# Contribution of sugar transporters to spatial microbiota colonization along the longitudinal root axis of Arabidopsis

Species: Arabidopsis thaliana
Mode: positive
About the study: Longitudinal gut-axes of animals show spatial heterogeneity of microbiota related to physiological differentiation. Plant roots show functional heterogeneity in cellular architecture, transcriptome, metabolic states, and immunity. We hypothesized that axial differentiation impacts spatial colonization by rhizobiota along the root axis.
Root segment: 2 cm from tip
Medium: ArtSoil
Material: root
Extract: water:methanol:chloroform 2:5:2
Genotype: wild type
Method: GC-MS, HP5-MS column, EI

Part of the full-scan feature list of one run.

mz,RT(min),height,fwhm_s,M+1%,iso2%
165.060,7.01,1.1e4,1,-,-
62.994,7.01,1.1e4,1,-,-
129.975,7.01,1.0e4,1,-,-
144.062,7.01,1.0e4,1,-,-
189.062,7.01,1.0e4,2,-,-
104.001,7.01,9.7e3,1,-,-
113.944,7.01,8.2e3,1,-,-
114.020,7.01,7.7e3,1,-,-
137.030,7.01,7.7e3,2,-,-
147.407,7.01,6.6e3,1,-,-
62.011,7.01,6.4e3,1,-,-
129.050,7.01,6.0e3,1,-,-
73.330,7.01,5.9e3,1,-,-
84.996,7.01,5.9e3,1,-,-
145.071,7.01,5.7e3,1,-,-
79.506,7.01,5.2e3,1,-,-
107.047,7.01,5.0e3,1,-,-
85.044,7.01,4.3e3,2,-,-
77.100,7.01,3.8e3,2,-,-
141.976,7.01,3.4e3,2,-,-
133.404,7.01,3.1e3,1,-,-
72.499,7.01,3.0e3,1,-,-
68.016,7.01,2.9e3,1,-,-
73.394,7.01,2.8e3,1,-,-
93.037,7.01,2.7e3,1,-,-
77.128,7.01,2.6e3,1,-,-
173.042,7.01,2.4e3,1,-,-
98.006,7.01,2.4e3,1,-,-
133.377,7.01,2.4e3,1,-,-
133.432,7.01,2.0e3,1,-,-
308.951,7.01,2.8e3,1,-,-
127.960,7.01,2.5e3,1,-,-
65.493,7.01,2.2e3,1,-,-
177.071,7.03,4.9e3,1,-,-
219.082,7.03,4.0e3,2,-,-
154.988,7.03,3.5e3,2,-,-
111.059,7.03,2.0e3,1,-,-
323.000,7.04,1.5e4,1,33,-
248.983,7.04,1.4e4,1,-,-
269.989,7.04,1.2e4,1,-,-
153.989,7.04,1.2e4,1,29,-
190.997,7.04,1.1e4,2,-,-
155.048,7.04,1.0e4,1,-,-
359.058,7.04,7.8e3,1,-,-
192.983,7.04,7.8e3,2,20,17
285.003,7.04,7.7e3,1,22,-
252.971,7.04,7.3e3,1,19,18
222.932,7.04,7.1e3,2,-,-
325.010,7.04,6.6e3,1,29,24
270.983,7.04,5.2e3,1,-,-
251.965,7.04,5.1e3,1,-,-
281.045,7.04,5.1e3,3,-,-
236.950,7.04,5.0e3,1,-,-
265.013,7.04,4.8e3,1,-,-
249.983,7.04,4.1e3,1,-,-
176.982,7.04,3.5e3,2,-,-
308.981,7.04,3.1e3,1,-,-
262.998,7.04,2.9e3,2,-,-
81.034,7.04,2.8e3,1,-,-
124.996,7.04,2.6e3,1,-,-
202.998,7.04,2.3e3,1,-,-
292.954,7.04,2.0e3,1,-,-
164.977,7.04,2.0e3,1,-,-
84.079,7.04,3.2e3,1,-,-
70.065,7.04,2.7e3,2,-,-
112.071,7.04,2.6e3,2,-,-
191.996,7.04,2.1e3,1,-,-
113.081,7.04,8.5e3,2,10,-
98.058,7.04,3.6e3,2,-,-
207.027,7.05,1.3e4,2,22,-
157.087,7.05,3.5e3,3,-,-
117.045,7.06,3.2e3,3,-,-
262.140,7.08,4.6e3,1,30,18
133.044,7.08,3.5e3,2,-,-
248.125,7.08,2.6e3,1,-,-
174.109,7.08,2.6e3,2,-,-
68.048,7.08,3.3e3,2,-,-
111.065,7.09,9.8e3,2,-,-
101.039,7.09,7.5e3,1,12,-
99.060,7.09,2.2e3,1,-,-
71.047,7.09,1.3e4,1,-,-
129.069,7.09,4.5e3,1,-,-
82.064,7.09,4.5e3,2,-,-
116.061,7.09,2.7e3,1,-,-
151.038,7.10,2.4e3,2,-,-
117.068,7.12,4.0e3,1,-,-
281.046,7.14,4.7e3,3,-,-
86.095,7.15,1.2e4,2,9,-
152.049,7.15,3.4e3,2,-,-
91.052,7.15,2.7e3,2,-,-
135.057,7.15,2.7e3,1,-,-
165.069,7.15,2.5e3,1,17,-
267.993,7.17,5.8e3,2,-,-
268.990,7.17,4.3e3,1,-,-
85.038,7.18,3.8e3,6,-,-
117.069,7.21,4.7e3,2,-,-
191.089,7.21,4.6e3,1,22,12
116.062,7.23,2.1e3,1,-,-
157.065,7.23,1.3e4,1,14,-
171.079,7.24,2.3e3,1,16,-
115.072,7.25,2.6e3,1,-,-
201.126,7.25,2.2e3,1,21,-
117.034,7.26,1.0e4,2,-,-
187.112,7.27,1.2e4,1,13,-
117.035,7.27,1.0e4,2,-,-
129.035,7.27,3.7e3,1,-,-
188.113,7.27,2.2e3,2,-,-
266.994,7.31,9.6e3,1,-,-
267.993,7.31,2.9e3,1,-,-
355.063,7.31,9.5e3,2,39,27
195.103,7.34,2.2e3,1,-,-
180.080,7.34,1.5e4,1,17,6
165.056,7.34,6.8e3,1,20,-
106.063,7.35,2.8e3,1,-,-
89.040,7.39,3.3e3,2,-,-
70.065,7.39,5.5e3,2,-,-
86.095,7.40,7.6e3,2,9,-
75.103,7.40,4.7e3,3,-,-
205.015,7.40,3.5e3,2,-,-
150.050,7.40,3.4e3,2,-,-
284.043,7.40,9.5e3,2,-,-
266.015,7.40,9.2e3,1,-,-
190.998,7.40,7.7e3,1,22,-
267.014,7.40,7.6e3,1,-,-
131.033,7.40,7.4e3,11,14,-
133.041,7.40,3.9e3,1,-,-
285.042,7.40,3.2e3,1,-,-
373.113,7.40,2.1e3,2,-,-
86.094,7.40,7.5e3,2,9,-
117.020,7.40,3.2e3,2,-,-
353.083,7.40,2.8e3,1,33,-
299.056,7.40,2.4e3,1,27,-
187.147,7.41,2.8e3,1,-,-
67.053,7.42,6.4e3,2,-,-
69.068,7.42,4.1e3,3,-,-
82.076,7.42,3.4e3,1,-,-
124.122,7.42,2.9e3,1,12,-
81.068,7.42,2.3e3,1,-,-
95.083,7.42,2.2e3,1,-,-
97.099,7.43,6.3e3,2,12,-
109.099,7.43,5.7e3,1,14,-
355.063,7.43,5.0e3,1,38,-
68.060,7.43,4.1e3,2,-,-
98.006,7.44,3.7e3,2,-,-
163.058,7.44,1.4e4,2,17,-
133.045,7.44,7.3e3,1,-,-
195.002,7.44,4.5e3,1,-,-
133.010,7.44,4.2e3,1,-,-
134.992,7.44,3.7e3,2,-,-
211.022,7.45,5.6e3,1,-,-
256.065,7.45,5.1e3,2,19,10
151.064,7.48,2.6e3,2,-,-
117.069,7.48,3.8e3,2,-,-
131.083,7.48,2.3e3,1,-,-
143.085,7.48,2.1e3,1,-,-
110.019,7.52,1.2e4,1,-,-
75.103,7.52,4.2e3,1,-,-
130.065,7.52,1.0e4,2,-,-
241.052,7.52,4.2e3,2,-,-
187.086,7.52,3.8e3,2,-,-
266.992,7.52,3.0e3,1,27,17
355.063,7.52,3.4e3,2,29,22
191.112,7.55,1.7e4,1,19,9
86.040,7.55,1.4e4,1,13,9
102.035,7.55,1.2e4,1,-,-
146.079,7.55,1.1e4,1,-,-
90.040,7.55,1.1e4,1,-,-
119.074,7.55,1.1e4,2,14,6
104.051,7.55,9.9e3,2,-,-
99.035,7.55,6.8e3,1,-,-
61.018,7.55,6.2e3,1,-,-
102.067,7.55,5.7e3,1,-,-
162.073,7.55,5.6e3,1,-,-
72.037,7.55,5.5e3,2,-,-
171.074,7.55,5.3e3,2,-,-
91.045,7.55,5.1e3,2,-,-
116.047,7.55,3.8e3,1,-,-
100.007,7.55,3.5e3,1,-,-
101.055,7.55,3.3e3,1,-,-
100.050,7.55,2.3e3,2,-,-
60.030,7.55,9.5e3,2,-,-
133.184,7.55,3.4e3,1,-,-
266.995,7.55,2.3e3,2,-,-
70.020,7.55,2.2e3,2,-,-
189.086,7.55,2.1e3,1,-,-
210.996,7.57,1.1e4,1,14,11
253.042,7.57,4.0e3,1,-,-
147.169,7.60,2.6e3,6,-,-
188.089,7.60,2.4e3,1,-,-
131.080,7.60,2.2e3,1,-,-
172.058,7.60,2.0e3,1,-,-
117.070,7.60,3.7e3,2,-,-
71.084,7.61,1.2e4,2,7,-
85.099,7.61,5.9e3,1,12,-
69.068,7.61,3.3e3,4,-,-
70.076,7.61,2.7e3,2,-,-
281.045,7.62,2.8e3,4,-,-
147.172,7.66,2.2e3,1,-,-
228.062,7.69,2.4e3,1,-,-
131.081,7.74,2.1e3,1,-,-
